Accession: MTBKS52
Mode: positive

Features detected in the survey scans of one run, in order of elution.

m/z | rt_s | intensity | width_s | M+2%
924.526 | 1024 | 1.4e1 | 3 | -
111.020 | 1024 | 1.4e1 | 3 | -
626.677 | 1024 | 1.0e1 | 3 | -
950.534 | 1025 | 4.8e1 | 9 | -
662.658 | 1025 | 4.6e1 | 6 | -
999.632 | 1025 | 4.2e1 | 5 | -
540.544 | 1025 | 4.1e1 | 3 | -
489.364 | 1025 | 3.8e1 | 9 | -
401.297 | 1025 | 3.7e1 | 7 | -
633.618 | 1025 | 2.9e1 | 7 | -
601.545 | 1025 | 2.8e1 | 7 | -
589.557 | 1025 | 2.8e1 | 17 | -
903.532 | 1025 | 2.6e1 | 6 | -
704.695 | 1025 | 2.5e1 | 5 | -
795.518 | 1025 | 2.3e1 | 6 | -
583.614 | 1025 | 2.1e1 | 5 | -
341.273 | 1025 | 1.4e1 | 2 | -
672.630 | 1025 | 3.5e1 | 8 | -
560.522 | 1025 | 3.4e1 | 4 | -
686.664 | 1025 | 3.3e1 | 4 | -
1067.602 | 1025 | 3.2e1 | 14 | -
583.420 | 1025 | 3.0e1 | 4 | -
523.501 | 1025 | 2.7e1 | 5 | -
539.535 | 1025 | 2.5e1 | 5 | -
509.492 | 1025 | 1.8e1 | 4 | -
124.091 | 1025 | 1.8e1 | 3 | -
897.476 | 1026 | 5.2e1 | 4 | -
602.565 | 1026 | 4.9e1 | 24 | -
664.678 | 1026 | 4.8e1 | 10 | -
971.632 | 1026 | 4.8e1 | 4 | -
624.642 | 1026 | 4.5e1 | 4 | -
554.568 | 1026 | 4.4e1 | 13 | -
551.546 | 1026 | 3.8e1 | 7 | -
537.515 | 1026 | 3.5e1 | 7 | -
942.584 | 1026 | 3.5e1 | 8 | -
534.506 | 1026 | 3.3e1 | 3 | -
504.442 | 1026 | 1.3e1 | 8 | -
497.496 | 1026 | 1.1e1 | 4 | -
577.554 | 1026 | 4.7e1 | 10 | -
927.501 | 1026 | 4.4e1 | 9 | -
644.604 | 1026 | 4.0e1 | 3 | -
551.530 | 1026 | 3.8e1 | 9 | -
621.622 | 1026 | 3.7e1 | 6 | -
961.212 | 1026 | 3.5e1 | 4 | -
524.524 | 1026 | 3.4e1 | 7 | -
690.699 | 1026 | 3.3e1 | 11 | -
953.612 | 1026 | 3.1e1 | 4 | -
510.502 | 1026 | 2.8e1 | 6 | -
619.596 | 1026 | 2.7e1 | 9 | -
653.669 | 1026 | 2.3e1 | 5 | -
712.656 | 1026 | 2.1e1 | 5 | -
596.620 | 1027 | 5.1e1 | 19 | -
887.473 | 1027 | 4.9e1 | 13 | -
650.663 | 1027 | 4.5e1 | 11 | -
617.586 | 1027 | 3.6e1 | 4 | -
911.494 | 1027 | 3.2e1 | 9 | -
577.544 | 1027 | 3.2e1 | 8 | -
445.325 | 1027 | 3.2e1 | 10 | -
679.695 | 1027 | 2.3e1 | 5 | -
684.648 | 1027 | 2.2e1 | 6 | -
506.468 | 1027 | 1.9e1 | 3 | -
657.612 | 1027 | 1.7e1 | 6 | -
492.457 | 1027 | 1.5e1 | 6 | -
867.446 | 1027 | 4.8e1 | 14 | -
907.499 | 1027 | 3.6e1 | 4 | -
600.544 | 1027 | 3.4e1 | 7 | -
556.579 | 1027 | 2.7e1 | 7 | -
870.451 | 1027 | 2.6e1 | 6 | -
508.491 | 1027 | 2.1e1 | 5 | -
484.394 | 1027 | 1.8e1 | 3 | -
1128.501 | 1027 | 1.6e1 | 7 | -
660.647 | 1028 | 5.0e1 | 6 | -
635.637 | 1028 | 3.7e1 | 11 | -
619.610 | 1028 | 3.2e1 | 8 | -
892.508 | 1028 | 3.1e1 | 4 | -
902.544 | 1028 | 2.5e1 | 6 | -
871.440 | 1028 | 2.2e1 | 3 | -
514.535 | 1028 | 1.7e1 | 5 | -
524.517 | 1028 | 4.8e1 | 7 | -
496.488 | 1028 | 3.4e1 | 8 | -
391.290 | 1028 | 2.9e1 | 4 | -
586.528 | 1028 | 2.7e1 | 5 | -
570.587 | 1028 | 2.5e1 | 8 | -
539.540 | 1028 | 2.2e1 | 5 | -
366.324 | 1028 | 1.6e1 | 4 | -
1007.584 | 1029 | 4.3e1 | 8 | -
602.576 | 1029 | 4.2e1 | 6 | -
579.564 | 1029 | 3.9e1 | 9 | -
907.478 | 1029 | 3.6e1 | 12 | -
672.651 | 1029 | 3.1e1 | 8 | -
565.550 | 1029 | 3.1e1 | 3 | -
587.542 | 1029 | 2.9e1 | 6 | -
102.129 | 1029 | 2.7e1 | 12 | -
567.571 | 1029 | 2.7e1 | 6 | -
868.445 | 1029 | 2.5e1 | 7 | -
801.552 | 1029 | 4.4e1 | 4 | -
787.391 | 1029 | 3.6e1 | 15 | -
688.668 | 1029 | 3.4e1 | 11 | -
656.597 | 1029 | 3.1e1 | 7 | -
792.579 | 1029 | 3.1e1 | 4 | -
589.547 | 1029 | 2.8e1 | 4 | -
627.564 | 1029 | 2.1e1 | 5 | -
638.654 | 1030 | 4.8e1 | 7 | -
665.479 | 1030 | 4.7e1 | 4 | -
357.270 | 1030 | 4.4e1 | 5 | -
522.502 | 1030 | 3.9e1 | 15 | -
654.612 | 1030 | 3.3e1 | 4 | -
631.609 | 1030 | 3.0e1 | 4 | -
549.517 | 1030 | 3.0e1 | 6 | -
569.441 | 1030 | 1.9e1 | 3 | -
616.584 | 1030 | 5.1e1 | 7 | -
534.500 | 1030 | 3.3e1 | 4 | -
844.659 | 1030 | 2.9e1 | 5 | -
520.495 | 1030 | 2.8e1 | 5 | -
522.517 | 1030 | 2.7e1 | 6 | -
1622.017 | 1030 | 2.1e1 | 4 | -
341.270 | 1030 | 1.8e1 | 8 | -
420.335 | 1030 | 1.6e1 | 3 | -
419.323 | 1031 | 4.2e1 | 14 | -
753.529 | 1031 | 3.1e1 | 3 | -
415.297 | 1031 | 2.7e1 | 6 | -
560.526 | 1031 | 2.7e1 | 6 | -
633.630 | 1031 | 2.6e1 | 6 | -
982.646 | 1031 | 2.6e1 | 4 | -
701.423 | 1032 | 4.5e1 | 8 | -
736.549 | 1032 | 4.5e1 | 6 | -
721.505 | 1032 | 3.7e1 | 4 | -
607.608 | 1032 | 3.3e1 | 9 | -
845.644 | 1032 | 2.6e1 | 6 | -
1347.902 | 1032 | 2.6e1 | 3 | -
718.712 | 1032 | 2.2e1 | 4 | -
857.480 | 1032 | 2.0e1 | 3 | -
723.506 | 1032 | 1.9e1 | 3 | -
600.558 | 1032 | 3.5e1 | 6 | -
567.579 | 1032 | 2.7e1 | 3 | -
441.303 | 1032 | 2.5e1 | 3 | -
1044.567 | 1032 | 1.7e1 | 3 | -
684.659 | 1032 | 1.6e1 | 5 | -
650.671 | 1033 | 5.0e1 | 5 | -
630.589 | 1033 | 4.3e1 | 4 | -
574.530 | 1033 | 4.2e1 | 9 | -
581.587 | 1033 | 4.2e1 | 4 | -
413.276 | 1033 | 3.6e1 | 6 | -
401.294 | 1033 | 3.6e1 | 5 | -
828.412 | 1033 | 2.6e1 | 12 | -
539.548 | 1033 | 2.5e1 | 4 | -
527.420 | 1033 | 2.3e1 | 3 | -
675.676 | 1033 | 2.2e1 | 7 | -
767.540 | 1033 | 1.8e1 | 3 | -
647.627 | 1033 | 3.5e1 | 4 | -
721.522 | 1033 | 3.3e1 | 5 | -
688.681 | 1033 | 3.0e1 | 6 | -
489.352 | 1033 | 3.0e1 | 8 | -
637.647 | 1033 | 3.0e1 | 4 | -
473.358 | 1033 | 2.2e1 | 8 | -
689.667 | 1033 | 1.6e1 | 5 | -
680.482 | 1034 | 4.7e1 | 4 | -
660.654 | 1034 | 3.7e1 | 3 | -
512.521 | 1034 | 2.8e1 | 21 | -
544.495 | 1034 | 2.0e1 | 8 | -
487.368 | 1034 | 3.4e1 | 8 | -
547.496 | 1034 | 3.0e1 | 6 | -
897.473 | 1034 | 2.5e1 | 4 | -
553.559 | 1034 | 2.5e1 | 6 | -
421.337 | 1034 | 2.3e1 | 5 | -
1001.498 | 1034 | 2.3e1 | 4 | -
496.497 | 1034 | 2.2e1 | 5 | -
669.613 | 1034 | 1.4e1 | 6 | -
676.681 | 1035 | 5.0e1 | 8 | -
554.574 | 1035 | 4.9e1 | 5 | -
546.501 | 1035 | 2.7e1 | 11 | -
651.669 | 1035 | 2.7e1 | 5 | -
1028.568 | 1035 | 2.7e1 | 4 | -
684.647 | 1035 | 2.5e1 | 4 | -
484.385 | 1035 | 2.1e1 | 4 | -
645.491 | 1035 | 1.7e1 | 4 | -
671.642 | 1035 | 1.6e1 | 3 | -
399.320 | 1035 | 3.8e1 | 9 | -
672.637 | 1035 | 3.7e1 | 8 | -
621.615 | 1035 | 3.5e1 | 6 | -
684.221 | 1035 | 3.1e1 | 7 | -
573.496 | 1035 | 2.9e1 | 5 | -
665.683 | 1035 | 2.6e1 | 6 | -
494.470 | 1035 | 2.4e1 | 6 | -
705.554 | 1035 | 2.4e1 | 10 | -
520.481 | 1035 | 2.1e1 | 3 | -
1127.482 | 1035 | 2.0e1 | 2 | -
720.743 | 1035 | 1.9e1 | 6 | -
454.371 | 1035 | 1.4e1 | 5 | -
632.623 | 1036 | 5.2e1 | 4 | -
588.550 | 1036 | 4.5e1 | 23 | -
609.617 | 1036 | 4.5e1 | 22 | -
658.631 | 1036 | 4.4e1 | 8 | -
535.498 | 1036 | 3.1e1 | 5 | -
558.504 | 1036 | 3.0e1 | 11 | -
685.230 | 1036 | 2.7e1 | 6 | -
530.462 | 1036 | 1.7e1 | 5 | -
1025.664 | 1036 | 1.5e1 | 4 | -
678.691 | 1036 | 4.1e1 | 14 | -
565.543 | 1036 | 3.4e1 | 5 | -
482.434 | 1036 | 3.1e1 | 4 | -
112.091 | 1036 | 2.9e1 | 18 | -
1007.562 | 1036 | 2.5e1 | 2 | -
103.957 | 1036 | 2.4e1 | 5 | -
540.554 | 1037 | 4.9e1 | 9 | -
889.505 | 1037 | 3.7e1 | 3 | -
628.565 | 1037 | 3.6e1 | 6 | -
626.552 | 1037 | 3.1e1 | 4 | -
649.650 | 1037 | 2.7e1 | 6 | -
1028.595 | 1037 | 2.0e1 | 4 | -
747.337 | 1037 | 1.9e1 | 5 | -
335.284 | 1037 | 1.2e1 | 6 | -
652.670 | 1037 | 5.0e1 | 7 | -
684.205 | 1037 | 3.6e1 | 9 | -
549.511 | 1037 | 3.6e1 | 5 | -
523.498 | 1037 | 3.1e1 | 10 | -
415.303 | 1037 | 2.5e1 | 5 | -
701.418 | 1037 | 1.7e1 | 5 | -
1127.500 | 1037 | 1.5e1 | 6 | -
674.662 | 1038 | 5.0e1 | 19 | -
607.598 | 1038 | 4.3e1 | 8 | -
401.290 | 1038 | 3.9e1 | 9 | -
605.581 | 1038 | 3.3e1 | 9 | -
508.482 | 1038 | 2.6e1 | 6 | -
612.557 | 1038 | 2.2e1 | 5 | -
494.483 | 1038 | 1.9e1 | 6 | -
261.133 | 1038 | 1.6e1 | 2 | -
548.522 | 1038 | 4.5e1 | 18 | -
688.667 | 1038 | 4.1e1 | 5 | -
526.539 | 1038 | 3.8e1 | 9 | -
579.572 | 1038 | 3.6e1 | 4 | -
273.171 | 1038 | 2.8e1 | 8 | -
429.321 | 1038 | 2.7e1 | 7 | -
670.636 | 1038 | 2.7e1 | 5 | -
535.510 | 1038 | 2.5e1 | 3 | -
761.596 | 1038 | 1.7e1 | 4 | -
696.655 | 1038 | 1.7e1 | 5 | -
366.330 | 1038 | 1.6e1 | 6 | -
536.518 | 1039 | 4.4e1 | 29 | -
399.316 | 1039 | 3.7e1 | 5 | -
719.568 | 1039 | 3.1e1 | 8 | -
907.481 | 1039 | 2.3e1 | 4 | -
870.474 | 1039 | 1.6e1 | 6 | -
149.936 | 1039 | 1.3e1 | 5 | -
105.958 | 1039 | 1.0e1 | 5 | -
537.506 | 1039 | 3.0e1 | 4 | -
663.670 | 1039 | 3.0e1 | 8 | -
687.646 | 1039 | 2.6e1 | 4 | -
355.287 | 1039 | 2.1e1 | 6 | -
394.341 | 1039 | 1.6e1 | 4 | -
111.022 | 1039 | 1.6e1 | 9 | -
617.583 | 1040 | 3.5e1 | 12 | -
615.560 | 1040 | 3.1e1 | 5 | -
770.588 | 1040 | 3.0e1 | 4 | -
642.609 | 1040 | 2.8e1 | 8 | -
511.495 | 1040 | 2.3e1 | 7 | -
484.394 | 1040 | 2.0e1 | 7 | -
407.347 | 1040 | 1.1e1 | 6 | -
567.572 | 1040 | 4.4e1 | 11 | -
563.540 | 1040 | 4.2e1 | 12 | -
443.335 | 1040 | 3.8e1 | 8 | -
581.589 | 1040 | 3.7e1 | 6 | -
543.460 | 1040 | 2.3e1 | 8 | -
624.640 | 1041 | 5.0e1 | 6 | -
554.565 | 1041 | 4.5e1 | 8 | -
806.554 | 1041 | 3.6e1 | 3 | -
547.507 | 1041 | 3.3e1 | 12 | -
625.552 | 1041 | 2.7e1 | 5 | -
542.570 | 1041 | 2.6e1 | 7 | -
569.586 | 1041 | 2.0e1 | 4 | -
555.578 | 1041 | 1.9e1 | 3 | -
147.938 | 1041 | 1.3e1 | 4 | -
607.610 | 1041 | 4.6e1 | 5 | -
565.559 | 1041 | 3.7e1 | 4 | -
445.320 | 1041 | 3.7e1 | 10 | -
357.269 | 1041 | 3.4e1 | 8 | -
217.110 | 1041 | 3.2e1 | 17 | -
102.131 | 1041 | 3.1e1 | 21 | -
529.433 | 1041 | 2.1e1 | 4 | -
327.253 | 1041 | 1.9e1 | 5 | -
555.467 | 1041 | 1.8e1 | 4 | -
833.486 | 1041 | 1.8e1 | 3 | -
446.332 | 1041 | 1.2e1 | 4 | -
605.587 | 1042 | 3.6e1 | 8 | -
956.625 | 1042 | 3.6e1 | 3 | -
525.526 | 1042 | 2.4e1 | 6 | -
752.544 | 1042 | 1.7e1 | 7 | -
870.482 | 1042 | 1.7e1 | 5 | -
656.615 | 1042 | 3.4e1 | 5 | -
659.630 | 1042 | 2.6e1 | 5 | -
631.586 | 1042 | 2.3e1 | 4 | -
509.488 | 1042 | 2.0e1 | 5 | -
630.606 | 1043 | 4.6e1 | 10 | -
676.679 | 1043 | 4.6e1 | 3 | -
560.513 | 1043 | 4.1e1 | 12 | -
645.616 | 1043 | 3.3e1 | 6 | -
611.628 | 1043 | 3.2e1 | 4 | -
664.482 | 1043 | 3.1e1 | 5 | -
532.485 | 1043 | 2.8e1 | 5 | -
716.712 | 1043 | 2.4e1 | 5 | -
929.583 | 1043 | 2.2e1 | 4 | -
438.380 | 1043 | 2.0e1 | 3 | -
129.991 | 1043 | 1.8e1 | 9 | -
685.437 | 1043 | 5.1e1 | 4 | -
652.673 | 1043 | 4.5e1 | 5 | -
522.510 | 1043 | 3.8e1 | 8 | -
649.642 | 1043 | 3.6e1 | 5 | -
535.502 | 1043 | 2.3e1 | 5 | -
519.474 | 1043 | 2.2e1 | 7 | -
158.969 | 1043 | 1.1e1 | 4 | -
182.196 | 1044 | 4.9e1 | 14 | -
638.646 | 1044 | 4.8e1 | 7 | -
579.562 | 1044 | 4.5e1 | 5 | -
658.631 | 1044 | 4.5e1 | 15 | -
642.598 | 1044 | 4.1e1 | 5 | -
265.968 | 1044 | 2.4e1 | 4 | -
102.095 | 1044 | 2.1e1 | 4 | -
728.710 | 1044 | 2.0e1 | 5 | -
331.214 | 1044 | 1.4e1 | 2 | -
574.530 | 1044 | 4.7e1 | 9 | -
352.365 | 1044 | 4.6e1 | 3 | -
663.465 | 1044 | 4.3e1 | 7 | -
690.701 | 1044 | 4.1e1 | 8 | -
534.504 | 1044 | 3.8e1 | 9 | -
635.639 | 1044 | 2.8e1 | 6 | -
385.305 | 1044 | 2.8e1 | 5 | -
494.468 | 1044 | 2.3e1 | 5 | -
703.700 | 1044 | 2.3e1 | 4 | -
111.020 | 1044 | 1.3e1 | 4 | -
688.683 | 1045 | 4.3e1 | 8 | -
577.555 | 1045 | 3.8e1 | 6 | -
633.608 | 1045 | 3.7e1 | 4 | -
587.523 | 1045 | 3.6e1 | 4 | -
589.554 | 1045 | 3.2e1 | 7 | -
512.525 | 1045 | 3.0e1 | 4 | -
555.581 | 1045 | 2.9e1 | 4 | -
694.700 | 1045 | 2.8e1 | 4 | -
583.597 | 1045 | 2.5e1 | 4 | -
565.558 | 1045 | 3.7e1 | 4 | -
625.649 | 1045 | 2.2e1 | 4 | -
402.294 | 1045 | 1.5e1 | 4 | -
607.600 | 1046 | 4.5e1 | 10 | -
629.588 | 1046 | 2.3e1 | 6 | -
429.319 | 1046 | 1.9e1 | 3 | -
557.485 | 1046 | 1.6e1 | 3 | -
582.592 | 1046 | 4.4e1 | 4 | -
708.398 | 1046 | 3.4e1 | 5 | -
861.439 | 1046 | 1.4e1 | 6 | -
782.530 | 1047 | 4.1e1 | 3 | -
768.531 | 1047 | 3.7e1 | 5 | -
673.441 | 1047 | 3.6e1 | 5 | -
852.576 | 1047 | 3.2e1 | 3 | -
633.402 | 1047 | 2.8e1 | 4 | -
103.960 | 1047 | 2.7e1 | 12 | -
339.351 | 1047 | 2.4e1 | 4 | -
567.576 | 1047 | 2.3e1 | 5 | -
762.470 | 1048 | 5.1e1 | 4 | -
569.431 | 1048 | 5.0e1 | 5 | -
529.397 | 1048 | 3.6e1 | 4 | -
584.624 | 1048 | 2.3e1 | 3 | -
1507.984 | 1048 | 1.5e1 | 3 | -
596.489 | 1048 | 5.1e1 | 5 | -
651.417 | 1048 | 3.4e1 | 5 | -
842.532 | 1048 | 3.2e1 | 4 | -
661.657 | 1048 | 2.5e1 | 6 | -
546.509 | 1048 | 2.4e1 | 6 | -
790.515 | 1049 | 4.3e1 | 3 | -
579.564 | 1049 | 3.9e1 | 6 | -
829.518 | 1049 | 3.7e1 | 5 | -
1505.963 | 1049 | 3.5e1 | 4 | -
1641.057 | 1049 | 2.6e1 | 3 | -
730.464 | 1049 | 2.2e1 | 5 | -
1528.960 | 1049 | 1.7e1 | 3 | -
665.351 | 1049 | 4.0e1 | 7 | -
526.540 | 1049 | 3.8e1 | 6 | -
705.390 | 1049 | 3.6e1 | 4 | -
587.531 | 1049 | 2.7e1 | 3 | -
677.442 | 1049 | 1.8e1 | 5 | -
735.414 | 1050 | 4.8e1 | 4 | -
955.617 | 1050 | 4.0e1 | 5 | -
664.681 | 1050 | 4.0e1 | 2 | -
524.523 | 1050 | 3.6e1 | 3 | -
751.540 | 1050 | 3.3e1 | 7 | -
597.626 | 1050 | 2.3e1 | 7 | -
528.425 | 1050 | 1.8e1 | 4 | -
904.529 | 1050 | 5.0e1 | 3 | -
588.551 | 1050 | 4.9e1 | 6 | -
638.660 | 1050 | 3.8e1 | 3 | -
694.489 | 1050 | 3.0e1 | 7 | -
525.520 | 1050 | 2.8e1 | 7 | -
523.496 | 1050 | 2.8e1 | 9 | -
415.301 | 1050 | 2.0e1 | 4 | -
562.530 | 1051 | 4.3e1 | 10 | -
574.525 | 1051 | 3.8e1 | 6 | -
963.593 | 1051 | 3.8e1 | 6 | -
553.556 | 1051 | 3.0e1 | 10 | -
512.521 | 1051 | 3.0e1 | 9 | -
445.320 | 1051 | 2.9e1 | 6 | -
587.540 | 1051 | 2.8e1 | 3 | -
366.325 | 1051 | 1.4e1 | 6 | -
